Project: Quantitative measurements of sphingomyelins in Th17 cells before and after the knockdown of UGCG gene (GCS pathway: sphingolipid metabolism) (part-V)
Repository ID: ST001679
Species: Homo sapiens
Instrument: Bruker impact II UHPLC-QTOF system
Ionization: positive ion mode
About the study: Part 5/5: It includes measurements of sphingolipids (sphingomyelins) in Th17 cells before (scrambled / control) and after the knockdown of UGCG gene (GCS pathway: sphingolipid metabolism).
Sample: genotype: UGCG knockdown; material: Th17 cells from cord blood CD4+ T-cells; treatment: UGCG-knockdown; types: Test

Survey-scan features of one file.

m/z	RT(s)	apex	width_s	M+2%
718.571	388	2.8e4	4	-
774.598	388	1.9e4	9	14
429.238	388	6.8e3	133	-
752.556	390	3.3e4	4	-
565.399	390	1.6e4	5	-
770.566	390	6.8e4	5	13
792.549	390	7.2e3	4	-
772.618	391	1.2e4	8	-
768.584	391	1.1e4	5	-
784.559	391	1.0e4	5	26
746.603	392	1.8e5	5	13
733.618	392	7.3e3	5	15
720.587	393	3.6e5	4	10
742.569	393	2.2e4	5	-
758.543	393	2.0e4	5	17
605.452	394	2.5e4	6	15
589.478	394	1.4e4	6	10
584.523	394	1.1e4	6	9
579.436	394	2.6e4	4	12
563.462	394	1.2e4	4	9
523.470	394	6.8e3	4	-
647.462	394	6.6e3	5	18
558.507	394	6.6e3	4	-
796.582	395	3.4e4	4	15
600.517	395	7.8e3	4	12
702.540	395	1.3e5	5	11
724.522	395	1.4e4	5	12
621.446	395	1.2e4	5	16
631.468	396	1.0e4	8	16
732.550	396	7.7e3	5	-
676.525	397	9.7e3	4	-
814.628	399	3.7e4	8	16
770.566	399	2.1e4	4	-
728.556	399	1.9e4	8	15
548.501	400	1.3e5	4	8
569.431	400	1.3e5	4	13
475.412	400	3.0e4	4	6
419.350	400	2.4e4	3	6
553.456	400	2.0e4	4	9
593.396	400	1.8e4	4	52
634.423	400	1.8e4	4	52
531.475	400	9.8e3	4	-
788.613	400	4.9e5	5	13
810.594	400	2.8e4	5	15
563.441	400	1.8e4	6	9
579.415	401	4.5e4	7	13
369.350	401	3.2e4	10	-
826.568	401	1.9e4	5	20
850.534	401	9.3e3	5	62
784.579	401	1.7e4	4	16
762.597	402	2.8e5	4	12
800.553	402	1.3e4	4	20
678.540	402	6.3e3	4	14
754.571	403	1.7e4	5	18
811.665	403	4.4e4	5	15
785.650	403	1.2e4	6	-
628.372	403	6.8e3	6	-
758.219	406	4.1e5	4	58
805.112	406	1.8e4	4	36
803.113	406	1.7e4	4	-
804.114	406	1.4e4	4	-
780.586	406	6.8e3	5	20
384.231	407	4.4e4	130	-
759.634	407	3.4e4	5	13
790.530	407	6.7e3	4	16
609.590	407	6.0e3	4	-
746.566	408	2.6e5	4	12
768.548	408	2.7e4	4	13
605.547	408	7.5e3	4	21
631.572	408	6.1e3	4	-
776.613	408	6.0e3	9	17
720.550	409	1.9e4	4	12
772.582	409	1.2e4	9	17
473.318	412	8.8e4	4	48
573.214	412	9.7e3	4	36
571.216	412	7.5e3	4	-
698.252	414	2.0e4	4	53
774.635	415	1.1e4	6	-
659.499	415	8.7e3	6	20
565.564	415	1.1e4	4	-
638.569	416	6.1e3	6	16
633.483	416	3.4e4	4	16
617.509	416	2.1e4	4	12
612.553	416	1.9e4	5	13
748.618	417	2.5e4	4	13
649.477	417	9.9e3	5	16
761.649	417	6.4e3	6	16
628.548	417	6.3e3	5	16
607.466	418	3.6e4	4	14
591.492	418	2.1e4	4	11
551.501	418	1.5e4	4	11
313.272	418	9.3e3	4	-
730.571	418	2.1e4	5	-
586.538	418	1.5e4	4	-
750.403	419	6.0e5	4	53
709.377	419	9.5e4	4	50
726.404	419	1.9e4	4	50
767.430	419	1.8e4	5	67
647.456	419	1.7e4	4	-
809.274	419	1.3e4	4	45
817.304	419	1.3e4	4	103
807.275	419	1.1e4	4	-
773.649	419	1.0e4	5	-
842.659	419	7.5e3	5	19
816.643	421	1.2e4	5	17
832.236	424	2.9e5	4	65
879.130	424	3.0e4	4	41
877.131	424	2.7e4	4	-
790.628	424	9.5e3	5	17
839.695	425	7.5e3	5	17
813.680	426	2.2e5	5	14
835.662	426	1.4e4	5	18
386.230	428	6.3e3	129	-
787.665	431	1.2e5	5	13
809.647	431	7.4e3	5	-
772.270	431	1.9e4	4	52
815.695	435	1.3e4	5	15
579.531	435	9.8e3	8	14
687.550	435	6.5e3	6	-
703.524	436	1.9e4	6	-
729.539	436	1.7e4	8	19
677.508	436	1.6e4	4	16
656.579	436	9.9e3	5	11
708.610	436	8.7e3	8	18
755.555	437	7.2e3	9	20
661.516	437	7.0e3	5	21
682.595	437	1.1e4	7	14
537.521	438	9.6e3	4	12
577.514	438	8.7e3	4	-
593.487	438	7.7e3	4	13
906.254	439	7.9e4	4	73
635.498	439	1.4e4	4	17
953.146	439	1.2e4	4	43
619.524	439	1.1e4	5	11
951.147	439	9.8e3	4	-
593.594	439	8.0e3	4	10
615.575	439	7.4e3	4	10
614.568	439	5.9e3	4	-
789.679	439	1.2e4	6	14
695.534	439	8.2e3	5	19
801.680	441	1.7e4	6	14
630.614	445	1.3e4	4	14
670.607	445	1.0e4	4	12
841.711	446	1.2e4	5	17
846.287	446	7.1e3	4	65
815.696	451	1.0e5	5	16
837.678	451	6.2e3	5	19
783.586	452	1.4e4	6	24
757.570	452	4.3e4	7	19
980.270	452	1.4e4	4	79
731.555	453	8.7e4	6	17
710.625	453	6.2e4	6	12
736.641	453	3.1e4	7	15
715.581	453	2.9e4	6	14
741.596	453	1.5e4	7	-
762.657	453	8.5e3	6	19
755.521	453	7.2e3	6	53
607.563	454	1.1e4	4	11
663.529	454	6.5e3	7	18
705.539	454	4.9e4	4	18
684.610	454	3.8e4	4	13
689.565	454	1.5e4	4	12
737.547	461	7.5e3	5	21
785.601	466	4.4e4	5	20
769.627	466	1.4e4	6	16
764.672	467	2.8e4	6	18
632.630	467	1.6e4	4	14
672.623	467	8.2e3	4	13
650.641	467	6.0e3	4	12
811.617	468	8.0e3	7	26
790.687	468	6.0e3	7	-
759.586	468	1.2e5	5	20
738.657	468	1.0e5	4	14
743.612	468	4.1e4	5	14
783.552	468	1.0e4	5	62
346.274	469	8.2e4	528	-
925.606	470	3.7e4	4	66
901.641	470	8.1e3	4	28
712.641	471	6.7e4	4	12
717.596	471	2.3e4	4	15
863.686	471	1.9e4	4	22
408.196	471	1.7e4	167	-
885.668	471	6.3e3	4	26
733.570	471	6.9e4	4	22
347.277	473	2.0e4	365	-
348.273	474	5.9e3	514	-
368.257	478	7.5e4	148	-
304.228	479	1.5e4	414	-
286.217	479	1.9e4	532	-
839.648	481	9.3e3	8	25
818.719	482	6.4e3	8	-
792.703	482	1.5e4	7	21
797.659	482	5.9e3	7	19
813.633	483	2.2e4	7	21
787.617	483	5.5e4	5	21
766.688	483	4.3e4	5	15
771.643	483	1.6e4	5	18
410.195	484	8.9e3	166	-
761.601	486	5.2e4	4	21
740.672	486	4.2e4	4	14
